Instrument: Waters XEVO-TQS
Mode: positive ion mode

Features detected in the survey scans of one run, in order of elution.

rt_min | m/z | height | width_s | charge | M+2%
2.74 | 59.345 | 3.2e6 | 11 | - | -
2.74 | 87.379 | 2.9e6 | 13 | - | -
2.74 | 117.461 | 2.7e6 | 10 | - | -
2.76 | 74.322 | 3.1e6 | 19 | - | -
2.77 | 87.827 | 3.3e6 | 30 | - | -
2.77 | 218.910 | 3.3e6 | 8 | - | -
2.77 | 123.734 | 3.3e6 | 34 | - | -
2.77 | 143.191 | 3.2e6 | 8 | - | -
2.77 | 127.702 | 3.1e6 | 11 | - | -
2.79 | 161.497 | 3.4e6 | 20 | - | -
2.79 | 141.015 | 2.8e6 | 10 | - | -
2.79 | 144.664 | 2.8e6 | 14 | - | -
2.81 | 159.257 | 3.8e6 | 9 | - | -
2.81 | 200.220 | 3.7e6 | 29 | - | -
2.81 | 301.092 | 3.5e6 | 14 | - | -
2.81 | 172.890 | 3.4e6 | 8 | - | -
2.81 | 124.054 | 3.1e6 | 21 | - | -
2.81 | 96.404 | 2.8e6 | 9 | - | -
2.81 | 104.148 | 2.5e6 | 9 | - | -
2.82 | 181.275 | 3.4e6 | 16 | - | -
2.82 | 104.020 | 2.8e6 | 9 | - | -
2.84 | 130.006 | 3.7e6 | 6 | - | -
2.84 | 163.353 | 3.5e6 | 15 | - | -
2.84 | 219.038 | 2.7e6 | 12 | - | -
2.86 | 183.387 | 3.1e6 | 8 | - | -
2.86 | 104.084 | 3.0e6 | 13 | - | -
2.86 | 149.784 | 3.0e6 | 15 | - | -
2.86 | 165.273 | 2.9e6 | 18 | - | -
2.86 | 133.975 | 2.7e6 | 9 | - | -
2.87 | 149.976 | 3.7e6 | 29 | - | -
2.87 | 61.201 | 3.6e6 | 26 | - | -
2.87 | 87.763 | 3.2e6 | 23 | - | -
2.87 | 123.670 | 3.2e6 | 33 | - | -
2.87 | 145.112 | 3.1e6 | 8 | - | -
2.87 | 226.974 | 3.0e6 | 6 | - | -
2.87 | 193.243 | 3.0e6 | 9 | - | -
2.87 | 102.164 | 2.9e6 | 12 | - | -
2.89 | 198.748 | 3.8e6 | 13 | - | -
2.89 | 123.862 | 3.7e6 | 17 | - | -
2.89 | 133.719 | 3.6e6 | 6 | - | -
2.89 | 142.487 | 3.5e6 | 7 | - | -
2.89 | 133.655 | 3.1e6 | 18 | - | -
2.89 | 101.844 | 3.1e6 | 13 | - | -
2.89 | 101.972 | 3.0e6 | 17 | - | -
2.92 | 132.951 | 3.7e6 | 6 | - | -
2.92 | 115.925 | 3.5e6 | 27 | - | -
2.92 | 58.449 | 3.2e6 | 19 | - | -
2.92 | 118.229 | 3.0e6 | 18 | - | -
2.92 | 193.691 | 2.5e6 | 9 | - | -
2.94 | 143.639 | 3.4e6 | 10 | - | -
2.94 | 226.782 | 3.3e6 | 10 | - | -
2.94 | 238.879 | 3.1e6 | 6 | - | -
2.96 | 148.376 | 3.8e6 | 30 | - | -
2.96 | 239.071 | 3.3e6 | 4 | - | -
2.96 | 133.847 | 3.3e6 | 17 | - | -
2.96 | 112.917 | 2.7e6 | 9 | - | -
2.96 | 149.912 | 2.4e6 | 10 | - | -
2.97 | 238.687 | 3.6e6 | 6 | - | -
2.97 | 161.369 | 3.5e6 | 14 | - | -
2.97 | 143.768 | 3.4e6 | 9 | - | -
2.97 | 116.117 | 2.9e6 | 14 | - | -
2.99 | 218.654 | 3.8e6 | 8 | - | -
2.99 | 102.036 | 2.7e6 | 10 | - | -
2.99 | 133.591 | 2.6e6 | 5 | - | -
3.01 | 144.920 | 4.0e6 | 15 | - | -
3.01 | 160.409 | 4.0e6 | 24 | - | -
3.01 | 142.743 | 3.7e6 | 13 | - | -
3.02 | 218.910 | 3.9e6 | 6 | - | -
3.02 | 159.257 | 3.8e6 | 9 | - | -
3.02 | 192.539 | 3.5e6 | 21 | - | -
3.02 | 133.783 | 3.5e6 | 8 | - | -
3.02 | 218.974 | 3.4e6 | 10 | - | -
3.02 | 140.695 | 3.3e6 | 4 | - | -
3.02 | 99.988 | 3.1e6 | 11 | - | -
3.02 | 123.798 | 3.1e6 | 13 | - | -
3.04 | 123.926 | 3.9e6 | 14 | - | -
3.04 | 142.487 | 3.1e6 | 14 | - | -
3.06 | 118.870 | 3.7e6 | 15 | - | -
3.06 | 116.053 | 3.7e6 | 7 | - | -
3.06 | 118.165 | 3.6e6 | 8 | - | -
3.06 | 218.846 | 3.5e6 | 9 | - | -
3.07 | 191.323 | 3.5e6 | 9 | - | -
3.09 | 129.686 | 3.6e6 | 8 | - | -
3.09 | 124.118 | 3.5e6 | 23 | - | -
3.09 | 301.156 | 3.4e6 | 19 | - | -
3.09 | 142.871 | 3.1e6 | 7 | - | -
3.09 | 149.656 | 2.8e6 | 13 | - | -
3.12 | 300.516 | 2.6e6 | 10 | - | -
3.14 | 180.378 | 3.8e6 | 52 | - | -
3.14 | 118.742 | 3.3e6 | 17 | - | -
3.14 | 164.185 | 3.3e6 | 25 | - | -
3.14 | 118.678 | 2.8e6 | 7 | - | -
3.16 | 270.178 | 3.7e6 | 4 | - | -
3.17 | 269.986 | 3.9e6 | 5 | - | -
3.17 | 269.858 | 3.9e6 | 7 | - | -
3.17 | 142.551 | 3.6e6 | 33 | - | -
3.17 | 123.542 | 3.0e6 | 6 | - | -
3.19 | 103.892 | 3.7e6 | 15 | - | -
3.19 | 127.638 | 3.4e6 | 14 | - | -
3.21 | 87.827 | 4.0e6 | 14 | - | -
3.21 | 98.196 | 3.2e6 | 11 | - | -
3.22 | 123.862 | 3.8e6 | 6 | - | -
3.22 | 282.723 | 3.5e6 | 23 | - | -
3.22 | 149.272 | 2.8e6 | 7 | - | -
3.24 | 173.210 | 3.7e6 | 29 | - | -
3.24 | 145.112 | 3.4e6 | 14 | - | -
3.24 | 198.876 | 2.7e6 | 7 | - | -
3.26 | 103.956 | 3.5e6 | 7 | - | -
3.26 | 172.634 | 3.2e6 | 11 | - | -
3.28 | 88.019 | 3.8e6 | 44 | - | -
3.28 | 124.054 | 3.7e6 | 27 | - | -
3.28 | 133.911 | 3.6e6 | 9 | - | -
3.28 | 123.798 | 3.5e6 | 58 | - | -
3.28 | 144.728 | 3.4e6 | 11 | - | -
3.28 | 184.283 | 3.3e6 | 9 | - | -
3.29 | 142.231 | 3.7e6 | 24 | - | -
3.31 | 98.132 | 3.7e6 | 6 | - | -
3.31 | 97.940 | 3.4e6 | 19 | - | -
3.33 | 191.323 | 3.7e6 | 5 | - | -
3.33 | 87.955 | 3.6e6 | 118 | - | -
3.34 | 172.570 | 3.8e6 | 22 | - | -
3.34 | 144.600 | 3.3e6 | 42 | - | -
3.34 | 123.734 | 3.2e6 | 22 | - | -
3.34 | 149.784 | 2.8e6 | 10 | - | -
3.34 | 183.387 | 2.8e6 | 4 | - | -
3.36 | 143.191 | 3.9e6 | 16 | - | -
3.36 | 144.792 | 3.6e6 | 15 | - | -
3.36 | 143.127 | 3.3e6 | 37 | - | -
3.36 | 128.278 | 3.3e6 | 16 | - | -
3.36 | 282.979 | 3.1e6 | 41 | - | -
3.36 | 99.796 | 3.1e6 | 10 | - | -
3.36 | 198.940 | 2.9e6 | 18 | - | -
3.36 | 100.116 | 2.7e6 | 10 | - | -
3.38 | 149.976 | 3.6e6 | 36 | - | -
3.38 | 115.989 | 3.3e6 | 45 | - | -
3.38 | 177.306 | 3.1e6 | 28 | - | -
3.38 | 134.167 | 2.5e6 | 8 | - | -
3.39 | 117.589 | 3.6e6 | 6 | - | -
3.39 | 282.915 | 3.2e6 | 20 | - | -
3.39 | 218.590 | 2.4e6 | 6 | - | -
3.41 | 118.165 | 3.5e6 | 6 | - | -
3.41 | 144.920 | 3.4e6 | 12 | - | -
3.41 | 129.750 | 2.9e6 | 14 | - | -
3.41 | 124.118 | 2.6e6 | 7 | - | -
3.43 | 148.376 | 3.7e6 | 17 | - | -
3.43 | 127.638 | 3.5e6 | 11 | - | -
3.43 | 149.656 | 3.1e6 | 29 | - | -
3.43 | 55.760 | 2.8e6 | 5 | - | -
3.44 | 119.062 | 3.9e6 | 22 | - | -
3.44 | 301.220 | 3.8e6 | 10 | - | -
3.44 | 133.655 | 3.8e6 | 17 | - | -
3.44 | 165.273 | 3.6e6 | 7 | - | -
3.44 | 101.972 | 3.1e6 | 22 | - | -
3.44 | 129.686 | 2.3e6 | 5 | - | -
3.46 | 118.998 | 3.7e6 | 29 | - | -
3.46 | 115.925 | 3.3e6 | 23 | - | -
3.46 | 123.542 | 3.0e6 | 25 | - | -
3.46 | 149.528 | 2.9e6 | 10 | - | -
3.46 | 116.309 | 2.8e6 | 9 | - | -
3.48 | 218.846 | 4.0e6 | 25 | - | -
3.48 | 60.561 | 3.9e6 | 54 | - | -
3.48 | 144.664 | 3.2e6 | 21 | - | -
3.48 | 218.654 | 3.1e6 | 11 | - | -
3.48 | 190.811 | 2.5e6 | 11 | - | -
3.49 | 96.404 | 3.5e6 | 10 | - | -
3.49 | 150.040 | 3.4e6 | 26 | - | -
3.49 | 130.006 | 3.3e6 | 9 | - | -
3.49 | 97.620 | 3.3e6 | 22 | - | -
3.49 | 117.461 | 3.2e6 | 35 | - | -
3.49 | 172.634 | 3.2e6 | 12 | - | -
3.49 | 97.556 | 2.7e6 | 6 | - | -
3.51 | 172.890 | 4.0e6 | 38 | - | -
3.51 | 115.861 | 3.8e6 | 19 | - | -
3.51 | 173.274 | 3.8e6 | 23 | - | -
3.51 | 58.449 | 3.5e6 | 15 | - | -
3.51 | 301.156 | 3.5e6 | 8 | - | -
3.51 | 123.670 | 3.4e6 | 12 | - | -
3.51 | 59.345 | 3.2e6 | 23 | - | -
3.51 | 190.939 | 3.1e6 | 11 | - | -
3.51 | 103.764 | 3.1e6 | 9 | - | -
3.53 | 133.719 | 3.8e6 | 4 | - | -
3.53 | 123.862 | 3.3e6 | 14 | - | -
3.53 | 128.918 | 2.6e6 | 10 | - | -
3.54 | 194.076 | 3.3e6 | 8 | - | -
3.54 | 143.832 | 3.2e6 | 10 | - | -
3.54 | 145.176 | 3.0e6 | 5 | - | -
3.56 | 144.024 | 4.0e6 | 17 | - | -
3.56 | 132.951 | 2.7e6 | 7 | - | -
3.58 | 161.369 | 3.9e6 | 37 | - | -
3.58 | 144.984 | 3.8e6 | 45 | - | -
3.58 | 140.759 | 3.2e6 | 10 | - | -
3.58 | 143.896 | 3.1e6 | 7 | - | -
3.58 | 184.283 | 2.9e6 | 6 | - | -
3.58 | 88.147 | 2.9e6 | 23 | - | -
3.59 | 149.912 | 3.6e6 | 36 | - | -
3.59 | 123.606 | 3.5e6 | 12 | - | -
3.59 | 200.220 | 3.5e6 | 13 | - | -
3.59 | 282.851 | 3.1e6 | 27 | - | -
3.59 | 150.104 | 2.6e6 | 7 | - | -
3.59 | 99.924 | 2.6e6 | 5 | - | -
3.61 | 198.812 | 3.5e6 | 9 | - | -
3.61 | 115.669 | 2.9e6 | 12 | - | -
3.61 | 198.876 | 2.9e6 | 5 | - | -
3.63 | 144.728 | 3.5e6 | 13 | - | -
3.63 | 87.635 | 3.3e6 | 5 | - | -
3.63 | 144.536 | 3.1e6 | 38 | - | -
3.63 | 97.684 | 3.0e6 | 9 | - | -
3.63 | 124.182 | 2.9e6 | 7 | - | -
3.63 | 129.942 | 2.8e6 | 11 | - | -
3.64 | 87.891 | 3.5e6 | 7 | - | -
3.64 | 194.012 | 3.3e6 | 11 | - | -
3.64 | 282.659 | 2.7e6 | 8 | - | -
3.66 | 118.934 | 4.0e6 | 17 | - | -
3.66 | 58.449 | 3.9e6 | 7 | - | -
3.66 | 117.653 | 3.3e6 | 16 | - | -
3.68 | 172.634 | 3.4e6 | 15 | - | -
3.69 | 115.797 | 3.8e6 | 40 | - | -
3.69 | 98.068 | 3.7e6 | 16 | - | -
3.69 | 123.670 | 3.5e6 | 20 | - | -
3.71 | 149.784 | 3.8e6 | 14 | - | -
3.71 | 115.989 | 3.5e6 | 14 | - | -
3.71 | 218.974 | 3.1e6 | 24 | - | -
3.71 | 199.132 | 2.6e6 | 9 | - | -
3.73 | 144.600 | 4.0e6 | 6 | - | -
3.73 | 199.452 | 3.7e6 | 24 | - | -
3.73 | 97.748 | 3.2e6 | 24 | - | -
3.73 | 149.272 | 3.1e6 | 7 | - | -
3.73 | 118.165 | 2.8e6 | 16 | - | -
3.73 | 149.592 | 2.7e6 | 8 | - | -
3.74 | 148.376 | 3.8e6 | 28 | - | -
3.74 | 142.743 | 3.7e6 | 37 | - | -
3.74 | 149.720 | 3.7e6 | 35 | - | -
3.74 | 95.380 | 3.6e6 | 11 | - | -
3.74 | 130.134 | 3.3e6 | 10 | - | -
3.74 | 172.762 | 3.0e6 | 10 | - | -
3.74 | 150.104 | 2.9e6 | 6 | - | -
3.74 | 74.322 | 2.8e6 | 7 | - | -
3.76 | 127.510 | 3.2e6 | 10 | - | -
3.76 | 102.100 | 3.1e6 | 14 | - | -
3.76 | 143.768 | 3.0e6 | 6 | - | -
3.76 | 117.589 | 2.6e6 | 6 | - | -
3.78 | 184.283 | 3.8e6 | 44 | - | -
3.78 | 127.574 | 3.2e6 | 36 | - | -
3.78 | 218.590 | 2.9e6 | 6 | - | -
3.79 | 163.353 | 4.0e6 | 5 | - | -
3.79 | 144.792 | 3.5e6 | 19 | - | -
3.79 | 300.388 | 3.1e6 | 14 | - | -
3.79 | 134.039 | 2.8e6 | 9 | - | -
3.79 | 218.717 | 2.7e6 | 16 | - | -
3.81 | 143.832 | 3.7e6 | 9 | - | -
3.81 | 183.451 | 3.6e6 | 9 | - | -
3.81 | 283.043 | 3.1e6 | 33 | - | -
3.83 | 199.388 | 3.9e6 | 100 | - | -
3.83 | 218.910 | 3.7e6 | 16 | - | -
3.83 | 133.847 | 3.0e6 | 9 | - | -
3.84 | 282.659 | 3.8e6 | 9 | - | -
3.84 | 103.636 | 3.7e6 | 14 | - | -
3.84 | 164.377 | 3.4e6 | 30 | - | -
3.84 | 115.925 | 3.4e6 | 11 | - | -
3.84 | 128.278 | 3.4e6 | 49 | - | -
3.84 | 172.698 | 3.1e6 | 6 | - | -
3.86 | 87.379 | 3.8e6 | 20 | - | -
3.86 | 142.487 | 3.5e6 | 6 | - | -
3.86 | 115.605 | 3.0e6 | 21 | - | -
3.86 | 101.780 | 2.9e6 | 19 | - | -
3.86 | 191.131 | 2.9e6 | 13 | - | -
3.86 | 159.257 | 2.5e6 | 8 | - | -
3.88 | 162.265 | 3.7e6 | 17 | - | -
3.88 | 116.053 | 3.4e6 | 14 | - | -
3.88 | 110.485 | 3.2e6 | 10 | - | -
3.88 | 129.878 | 3.0e6 | 14 | - | -
3.88 | 124.118 | 2.7e6 | 10 | - | -
3.89 | 144.856 | 3.6e6 | 20 | - | -
3.89 | 87.827 | 3.4e6 | 6 | - | -
3.89 | 116.117 | 3.2e6 | 12 | - | -
3.89 | 177.306 | 2.7e6 | 6 | - | -
3.91 | 218.846 | 3.2e6 | 11 | - | -
3.91 | 87.763 | 3.0e6 | 12 | - | -
3.91 | 143.896 | 2.9e6 | 22 | - | -
3.93 | 164.249 | 3.9e6 | 47 | - | -
3.93 | 140.951 | 3.0e6 | 6 | - | -
3.93 | 97.684 | 2.8e6 | 14 | - | -
3.93 | 129.942 | 2.8e6 | 10 | - | -
3.94 | 102.036 | 3.4e6 | 7 | - | -
3.94 | 141.399 | 3.3e6 | 7 | - | -
3.94 | 133.911 | 3.3e6 | 9 | - | -
3.94 | 98.324 | 3.2e6 | 23 | - | -
3.94 | 99.860 | 2.9e6 | 13 | - | -
3.94 | 193.884 | 2.6e6 | 10 | - | -
3.96 | 115.733 | 4.0e6 | 25 | - | -
3.96 | 129.814 | 3.6e6 | 33 | - | -
3.96 | 115.669 | 3.4e6 | 16 | - | -
3.96 | 84.883 | 3.3e6 | 12 | - | -
3.96 | 118.229 | 3.3e6 | 8 | - | -
3.96 | 129.686 | 3.0e6 | 7 | - | -
3.96 | 102.100 | 3.0e6 | 11 | - | -
3.96 | 87.635 | 2.6e6 | 11 | - | -
3.98 | 301.220 | 3.8e6 | 28 | - | -
3.98 | 88.083 | 3.7e6 | 56 | - | -
3.98 | 95.380 | 3.5e6 | 12 | - | -
3.98 | 173.018 | 3.5e6 | 19 | - | -
3.98 | 149.784 | 3.2e6 | 14 | - | -
3.99 | 199.004 | 3.1e6 | 14 | - | -
3.99 | 118.742 | 3.0e6 | 11 | - | -
3.99 | 56.144 | 2.9e6 | 14 | - | -
3.99 | 129.750 | 2.8e6 | 7 | - | -
3.99 | 115.989 | 2.7e6 | 13 | - | -
4.01 | 145.048 | 3.6e6 | 43 | - | -
4.01 | 101.972 | 3.3e6 | 21 | - | -
4.01 | 118.806 | 3.2e6 | 8 | - | -
4.01 | 140.887 | 3.0e6 | 8 | - | -
4.01 | 191.067 | 2.9e6 | 12 | - | -
4.01 | 150.168 | 2.9e6 | 14 | - | -
4.01 | 173.274 | 2.6e6 | 7 | - | -
4.03 | 149.720 | 3.4e6 | 23 | - | -
4.03 | 143.191 | 3.2e6 | 10 | - | -
4.03 | 60.497 | 3.2e6 | 29 | - | -
4.03 | 123.606 | 3.0e6 | 7 | - | -
4.03 | 97.684 | 2.9e6 | 10 | - | -
4.04 | 121.366 | 2.8e6 | 17 | - | -
4.06 | 111.317 | 3.7e6 | 23 | - | -
4.06 | 124.054 | 3.3e6 | 23 | - | -
4.06 | 162.265 | 3.1e6 | 12 | - | -
4.06 | 130.134 | 3.0e6 | 11 | - | -
4.06 | 88.147 | 2.8e6 | 6 | - | -
4.06 | 58.449 | 2.8e6 | 10 | - | -
4.08 | 97.940 | 3.9e6 | 42 | - | -
4.08 | 59.345 | 3.6e6 | 6 | - | -
4.08 | 143.063 | 3.4e6 | 12 | - | -
4.08 | 118.934 | 3.3e6 | 6 | - | -
4.08 | 88.211 | 3.2e6 | 19 | - | -
4.08 | 115.925 | 2.9e6 | 8 | - | -
4.09 | 149.976 | 3.8e6 | 18 | - | -
4.09 | 88.019 | 3.7e6 | 47 | - | -
4.09 | 172.954 | 3.6e6 | 25 | - | -
4.09 | 144.664 | 3.3e6 | 25 | - | -
4.09 | 104.020 | 3.1e6 | 11 | - | -
4.09 | 144.728 | 3.1e6 | 20 | - | -
4.09 | 149.592 | 2.5e6 | 9 | - | -
4.11 | 127.574 | 3.6e6 | 14 | - | -
4.11 | 164.313 | 3.2e6 | 23 | - | -
4.11 | 98.324 | 3.0e6 | 7 | - | -
4.11 | 142.807 | 2.8e6 | 5 | - | -
4.11 | 178.970 | 2.7e6 | 8 | - | -
4.13 | 282.659 | 3.2e6 | 10 | - | -
4.13 | 143.768 | 2.8e6 | 13 | - | -
4.13 | 173.018 | 2.5e6 | 8 | - | -
4.14 | 163.353 | 3.9e6 | 24 | - | -
4.14 | 97.620 | 3.8e6 | 29 | - | -
4.16 | 142.487 | 3.7e6 | 21 | - | -
4.16 | 172.762 | 3.5e6 | 9 | - | -
4.16 | 127.638 | 3.3e6 | 8 | - | -
4.16 | 172.890 | 2.9e6 | 9 | - | -
4.16 | 99.796 | 2.4e6 | 8 | - | -
4.18 | 87.827 | 3.4e6 | 45 | - | -
4.18 | 140.695 | 3.3e6 | 6 | - | -
4.18 | 193.307 | 3.3e6 | 13 | - | -
4.18 | 129.814 | 3.0e6 | 10 | - | -
4.18 | 124.182 | 3.0e6 | 19 | - | -
4.18 | 183.387 | 2.5e6 | 7 | - | -
4.19 | 145.048 | 3.1e6 | 25 | - | -
4.21 | 118.165 | 4.0e6 | 23 | - | -
4.21 | 118.229 | 3.7e6 | 10 | - | -
4.21 | 134.039 | 3.4e6 | 13 | - | -
4.21 | 283.107 | 3.3e6 | 25 | - | -
4.21 | 118.742 | 2.8e6 | 7 | - | -
4.21 | 282.531 | 2.4e6 | 6 | - | -
4.21 | 131.863 | 2.3e6 | 9 | - | -
4.23 | 143.127 | 3.5e6 | 28 | - | -
4.23 | 129.750 | 3.1e6 | 8 | - | -
4.23 | 144.088 | 3.0e6 | 7 | - | -
4.24 | 183.451 | 3.8e6 | 34 | - | -
4.24 | 172.826 | 3.2e6 | 9 | - | -
4.26 | 129.942 | 3.2e6 | 25 | - | -
4.28 | 142.743 | 3.7e6 | 16 | - | -
4.28 | 101.972 | 3.5e6 | 6 | - | -
4.28 | 142.551 | 3.4e6 | 31 | - | -
4.29 | 133.975 | 3.8e6 | 18 | - | -
4.29 | 105.940 | 3.7e6 | 7 | - | -
4.29 | 198.748 | 3.4e6 | 7 | - | -
4.29 | 172.762 | 3.2e6 | 15 | - | -
4.29 | 144.024 | 2.6e6 | 10 | - | -
4.31 | 133.655 | 3.8e6 | 16 | - | -
4.31 | 194.012 | 3.6e6 | 7 | - | -
4.33 | 141.399 | 3.6e6 | 24 | - | -
4.33 | 133.783 | 3.5e6 | 16 | - | -
4.33 | 150.104 | 3.4e6 | 17 | - | -
4.33 | 143.191 | 3.2e6 | 9 | - | -
4.33 | 282.467 | 3.1e6 | 10 | - | -
4.33 | 98.132 | 2.9e6 | 10 | - | -
4.34 | 180.378 | 3.7e6 | 17 | - | -
4.34 | 123.734 | 3.7e6 | 4 | - | -
4.34 | 127.638 | 3.5e6 | 12 | - | -
4.34 | 129.686 | 3.5e6 | 11 | - | -
4.34 | 102.100 | 3.0e6 | 23 | - | -
4.34 | 165.273 | 2.8e6 | 8 | - | -
4.34 | 218.974 | 2.6e6 | 14 | - | -
4.36 | 283.107 | 4.0e6 | 9 | - | -
4.36 | 190.875 | 3.9e6 | 19 | - | -
4.38 | 60.561 | 3.2e6 | 35 | - | -
